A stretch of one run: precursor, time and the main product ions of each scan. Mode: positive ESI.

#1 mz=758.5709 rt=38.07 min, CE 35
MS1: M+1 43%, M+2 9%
[740.2393, 58]
[575.0446, 29]
[573.3822, 25]
[568.2787, 16]
[520.3105, 6]
[502.4113, 100]
[496.4780, 92]
[478.4293, 100]
[344.4271, 23]

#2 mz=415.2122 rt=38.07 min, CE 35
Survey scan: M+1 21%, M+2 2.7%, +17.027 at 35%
[406.6886, 1]
[404.1381, 3]
[397.1482, 6]
[396.3579, 3]
[384.1452, 2]
[378.1831, 1]
[365.0427, 2]
[332.3207, 1]
[327.2167, 2]
[295.1064, 32]
[279.0893, 9]
[277.0818, 22]
[259.1086, 7]
[247.0797, 12]
[216.9968, 2]
[171.2177, 2]
[151.1430, 8]
[145.0239, 4]
[133.1428, 17]
[127.0717, 8]
[119.1079, 100]
[117.0131, 5]

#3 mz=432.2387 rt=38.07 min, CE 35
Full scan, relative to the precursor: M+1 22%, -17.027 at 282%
[414.9761, 100]
[397.3238, 3]
[295.2125, 2]
[281.1637, 2]

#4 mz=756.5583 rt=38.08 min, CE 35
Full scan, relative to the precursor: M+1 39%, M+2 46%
[739.2418, 3]
[738.0411, 22]
[615.5784, 6]
[613.6650, 5]
[598.2336, 10]
[597.0153, 5]
[541.0067, 5]
[520.5989, 4]
[518.3043, 3]
[501.9048, 3]
[500.1391, 31]
[496.4166, 100]
[494.3348, 3]
[478.4775, 21]
[476.5115, 5]
[398.0685, 1]
[378.3406, 6]
[222.1953, 13]

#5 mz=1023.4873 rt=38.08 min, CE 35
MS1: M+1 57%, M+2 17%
[891.1315, 63]
[873.9290, 100]
[833.3474, 50]
[767.5749, 44]
[709.0072, 79]

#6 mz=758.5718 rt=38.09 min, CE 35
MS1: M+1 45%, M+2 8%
[573.5566, 10]
[502.3854, 100]
[496.3448, 69]
[478.4943, 36]

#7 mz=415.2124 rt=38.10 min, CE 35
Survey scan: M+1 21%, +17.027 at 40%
[408.2805, 1]
[407.0547, 2]
[399.2496, 2]
[397.1912, 5]
[396.2530, 4]
[295.1696, 28]
[279.2277, 8]
[277.1544, 15]
[259.0510, 3]
[251.0925, 1]
[246.9469, 8]
[228.8530, 2]
[217.1649, 1]
[199.2172, 2]
[180.7931, 3]
[151.0822, 3]
[133.1588, 18]
[129.0880, 1]
[127.1393, 9]
[119.1355, 100]
[117.0757, 3]

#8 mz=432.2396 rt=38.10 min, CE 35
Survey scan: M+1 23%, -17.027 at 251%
[415.0851, 100]
[396.2092, 4]
[386.4511, 2]
[341.4192, 2]
[297.7990, 1]
[296.2542, 2]
[295.0145, 4]
[283.9625, 2]
[275.0783, 2]
[267.2876, 3]

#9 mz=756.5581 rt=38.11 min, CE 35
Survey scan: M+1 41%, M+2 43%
[722.5452, 16]
[617.9882, 6]
[615.7788, 18]
[612.4409, 6]
[607.2266, 5]
[594.4385, 8]
[573.3054, 15]
[518.3719, 3]
[502.3766, 14]
[500.3784, 100]
[496.4776, 24]
[494.5900, 18]
[484.1910, 4]
[478.4761, 91]
[476.4023, 16]
[445.0024, 6]
[431.0107, 4]
[386.0226, 8]
[336.3642, 10]

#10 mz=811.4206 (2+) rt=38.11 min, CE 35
[1223.5199, 3]
[1222.5261, 7]
[1221.5022, 4]
[1166.6858, 5]
[1165.6118, 13]
[1164.7405, 8]
[1066.4329, 4]
[1065.2916, 2]
[802.1568, 2]
[794.5561, 2]
[793.6190, 9]
[789.0944, 9]
[788.3598, 12]
[737.9310, 4]
[736.9357, 100]
[728.4147, 3]
[722.9409, 13]
[680.5991, 35]
[679.9873, 19]
[666.6306, 9]
[665.9352, 4]
[308.2680, 2]

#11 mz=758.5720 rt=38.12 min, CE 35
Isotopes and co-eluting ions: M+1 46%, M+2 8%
[738.3384, 15]
[629.3230, 4]
[617.5420, 6]
[615.3731, 8]
[593.1994, 13]
[575.6035, 38]
[520.1904, 14]
[502.3851, 80]
[497.0455, 10]
[496.2871, 100]
[478.6918, 13]
[419.2162, 3]

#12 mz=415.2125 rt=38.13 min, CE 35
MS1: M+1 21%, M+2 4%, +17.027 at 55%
[406.7410, 7]
[404.1186, 4]
[399.7087, 2]
[398.2971, 1]
[397.1678, 8]
[396.1143, 8]
[383.9002, 2]
[341.1345, 1]
[295.1201, 36]
[279.1710, 7]
[277.1534, 23]
[259.0745, 4]
[251.2361, 2]
[247.1367, 6]
[241.2323, 1]
[217.1001, 1]
[151.1870, 5]
[145.1471, 2]
[133.1107, 20]
[127.1025, 7]
[119.0526, 100]
[117.1099, 4]

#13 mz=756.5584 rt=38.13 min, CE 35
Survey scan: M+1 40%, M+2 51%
[700.0353, 25]
[681.0262, 15]
[644.3359, 8]
[609.5542, 10]
[594.1229, 23]
[573.0092, 11]
[518.3540, 20]
[503.7623, 36]
[502.2156, 23]
[500.2817, 100]
[496.2725, 82]
[494.4648, 8]
[479.2391, 13]
[478.4354, 67]
[476.3878, 22]
[473.2722, 18]
[273.9332, 7]

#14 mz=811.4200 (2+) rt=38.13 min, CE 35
[1222.5570, 9]
[1221.5088, 4]
[1166.5099, 6]
[1165.5208, 17]
[1164.4819, 9]
[1066.4330, 6]
[1065.4600, 4]
[995.3908, 5]
[994.4048, 4]
[794.0209, 8]
[793.2165, 7]
[788.4241, 23]
[737.4550, 33]
[736.7460, 100]
[728.6804, 3]
[727.8140, 6]
[723.5057, 6]
[722.8049, 13]
[680.9888, 15]
[680.2344, 54]
[666.9344, 4]
[666.1694, 13]

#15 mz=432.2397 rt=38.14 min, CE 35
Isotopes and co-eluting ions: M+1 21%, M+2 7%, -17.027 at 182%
[418.4936, 5]
[414.9281, 100]
[397.1744, 2]
[391.3953, 2]
[386.4561, 6]
[384.2853, 2]
[374.2728, 6]
[357.3129, 2]
[346.9533, 11]
[343.2109, 2]
[333.2651, 2]
[305.1106, 2]
[267.1631, 5]
[262.2764, 1]
[247.8542, 4]
[235.1031, 4]
[228.1133, 2]
[220.0638, 1]
[206.0912, 2]
[204.9797, 2]
[165.0153, 4]
[164.0441, 4]

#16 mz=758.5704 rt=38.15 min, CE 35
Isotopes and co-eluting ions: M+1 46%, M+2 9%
[722.1159, 94]
[617.8029, 22]
[607.7794, 93]
[575.8345, 13]
[573.5846, 10]
[502.6891, 96]
[501.9827, 100]
[500.6802, 9]
[496.3717, 62]
[479.3710, 74]
[478.4152, 28]
[429.0194, 12]
[365.9466, 22]

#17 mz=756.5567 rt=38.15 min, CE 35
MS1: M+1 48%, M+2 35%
[739.4008, 12]
[738.2054, 36]
[736.0616, 11]
[713.7936, 13]
[650.4892, 26]
[615.2440, 20]
[583.1562, 12]
[573.4564, 22]
[518.5766, 10]
[502.3905, 28]
[500.1417, 91]
[496.1897, 67]
[492.4933, 22]
[478.3652, 100]
[476.4285, 17]
[370.1566, 10]
[366.3216, 29]
[323.2890, 10]

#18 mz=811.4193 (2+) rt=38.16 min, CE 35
[1222.4955, 8]
[1221.4648, 4]
[1166.4861, 6]
[1165.5573, 17]
[1164.6206, 9]
[1066.4252, 6]
[1065.4443, 4]
[995.3701, 4]
[994.3674, 3]
[802.0073, 4]
[793.7039, 9]
[788.4854, 20]
[737.4937, 33]
[736.7734, 100]
[728.5750, 5]
[727.7709, 3]
[723.1951, 15]
[722.5726, 4]
[680.9696, 13]
[680.2493, 51]
[667.0375, 3]
[666.2563, 16]

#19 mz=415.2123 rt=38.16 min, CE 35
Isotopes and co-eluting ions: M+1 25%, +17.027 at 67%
[406.8069, 23]
[403.9764, 9]
[399.6574, 7]
[397.2528, 13]
[396.2233, 41]
[379.3152, 3]
[378.3409, 7]
[364.7368, 3]
[295.0313, 26]
[279.0536, 7]
[277.1537, 14]
[259.0814, 5]
[254.8394, 5]
[247.0915, 10]
[241.1707, 4]
[240.2581, 3]
[217.0470, 4]
[151.1381, 6]
[133.1387, 20]
[126.9655, 7]
[119.0834, 100]
[117.0155, 5]

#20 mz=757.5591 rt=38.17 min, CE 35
[712.9091, 66]
[711.3962, 8]
[670.0554, 14]
[623.5445, 25]
[594.7802, 23]
[574.7827, 9]
[549.2789, 8]
[545.4577, 25]
[531.2047, 19]
[519.2808, 16]
[503.5419, 6]
[501.5500, 17]
[500.4283, 100]
[496.4388, 27]
[478.7468, 4]
[476.3292, 8]
[467.4392, 7]

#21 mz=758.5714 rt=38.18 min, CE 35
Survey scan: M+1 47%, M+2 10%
[575.2416, 5]
[502.4563, 87]
[500.4595, 9]
[496.1425, 78]
[479.2949, 12]
[478.4722, 100]

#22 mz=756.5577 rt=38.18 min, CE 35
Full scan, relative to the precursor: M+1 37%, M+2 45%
[738.3083, 18]
[710.3752, 2]
[641.3246, 8]
[615.6782, 25]
[597.5668, 10]
[573.2620, 8]
[548.4953, 6]
[520.1284, 9]
[518.5044, 7]
[502.1559, 13]
[500.3818, 100]
[496.3190, 27]
[478.4569, 22]
[476.3729, 18]
[471.4298, 3]
[456.2975, 13]
[232.2726, 7]

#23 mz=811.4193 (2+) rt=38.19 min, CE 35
[1359.6051, 3]
[1223.5297, 6]
[1222.5513, 10]
[1166.5425, 6]
[1165.5627, 17]
[1164.6174, 11]
[1066.5275, 6]
[1065.4119, 6]
[802.0425, 4]
[794.4097, 5]
[793.6744, 9]
[788.9577, 8]
[788.3229, 15]
[737.4243, 52]
[736.7257, 100]
[728.1418, 10]
[723.4831, 5]
[722.8406, 16]
[680.9670, 16]
[680.2261, 58]
[667.0911, 6]
[666.2122, 11]

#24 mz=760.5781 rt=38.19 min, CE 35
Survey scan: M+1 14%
[743.2204, 22]
[742.3204, 33]
[697.4226, 26]
[630.4612, 25]
[613.7654, 24]
[613.0951, 32]
[610.2178, 23]
[577.7683, 35]
[575.3126, 100]
[549.4879, 23]
[504.3501, 42]
[503.3428, 92]
[502.4748, 46]
[498.3728, 20]
[497.2930, 97]
[480.1434, 28]
[479.1886, 26]
[478.4396, 37]
[410.6984, 32]
[400.7271, 19]
[381.2926, 43]
[325.1518, 40]

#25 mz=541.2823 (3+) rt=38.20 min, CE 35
[808.3745, 1]
[737.3790, 2]
[736.5408, 100]
[680.0271, 5]
[626.3079, 2]
[582.9249, 2]
[525.7305, 4]
[524.9913, 1]
[509.7252, 10]
[497.7731, 4]
[491.3862, 14]
[482.0753, 1]
[474.6409, 1]
[456.2621, 1]
[453.7404, 1]

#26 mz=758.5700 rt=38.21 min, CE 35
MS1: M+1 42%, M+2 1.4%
[741.8867, 33]
[683.1713, 27]
[642.8690, 9]
[640.1373, 54]
[523.5630, 19]
[502.2384, 93]
[498.5636, 11]
[496.3711, 100]
[479.5026, 15]
[478.4139, 25]
[448.8475, 57]

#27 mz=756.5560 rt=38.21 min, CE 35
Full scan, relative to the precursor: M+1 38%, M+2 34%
[738.8043, 7]
[633.2977, 20]
[598.2136, 20]
[573.7989, 19]
[572.8956, 17]
[553.4017, 54]
[520.2301, 37]
[503.4717, 20]
[502.5273, 42]
[500.3442, 73]
[496.3466, 100]
[479.3009, 31]
[478.4058, 55]
[476.5801, 22]
[443.2365, 26]
[433.5211, 9]
[362.1183, 48]

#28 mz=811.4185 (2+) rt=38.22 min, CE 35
[1222.6182, 11]
[1221.6542, 4]
[1166.5137, 9]
[1165.5369, 22]
[1164.5566, 8]
[1066.4109, 11]
[1065.4937, 4]
[995.4668, 3]
[794.5099, 4]
[793.9097, 6]
[793.2861, 4]
[788.5452, 22]
[737.4562, 34]
[736.7637, 100]
[727.9945, 7]
[723.5713, 4]
[722.8097, 14]
[680.9860, 18]
[680.2562, 52]
[666.9677, 7]
[666.2822, 13]
[308.3187, 4]

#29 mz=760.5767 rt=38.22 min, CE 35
[742.9473, 11]
[742.3467, 9]
[724.5717, 9]
[642.6419, 18]
[626.3560, 20]
[625.3262, 24]
[598.7015, 8]
[596.4809, 10]
[575.5148, 100]
[504.5811, 5]
[503.2656, 50]
[498.5416, 13]
[497.1029, 13]
[495.2256, 5]
[480.4290, 9]
[462.1721, 16]
[445.2861, 8]
[427.1752, 4]
[424.1833, 18]
[304.2075, 7]
[267.2383, 6]
[229.0811, 12]

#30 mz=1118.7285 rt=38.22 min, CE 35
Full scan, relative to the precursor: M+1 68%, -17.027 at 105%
[907.0405, 43]
[824.0574, 100]
[806.6678, 25]
[795.4189, 57]
[609.0371, 33]
[509.3191, 59]

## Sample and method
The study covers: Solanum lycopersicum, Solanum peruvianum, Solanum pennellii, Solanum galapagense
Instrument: LTQ-FT (Thermo Fisher Scientific)
This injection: organism: Solanum peruvianum; cultivar: LA3858; tissue: fruit
Study: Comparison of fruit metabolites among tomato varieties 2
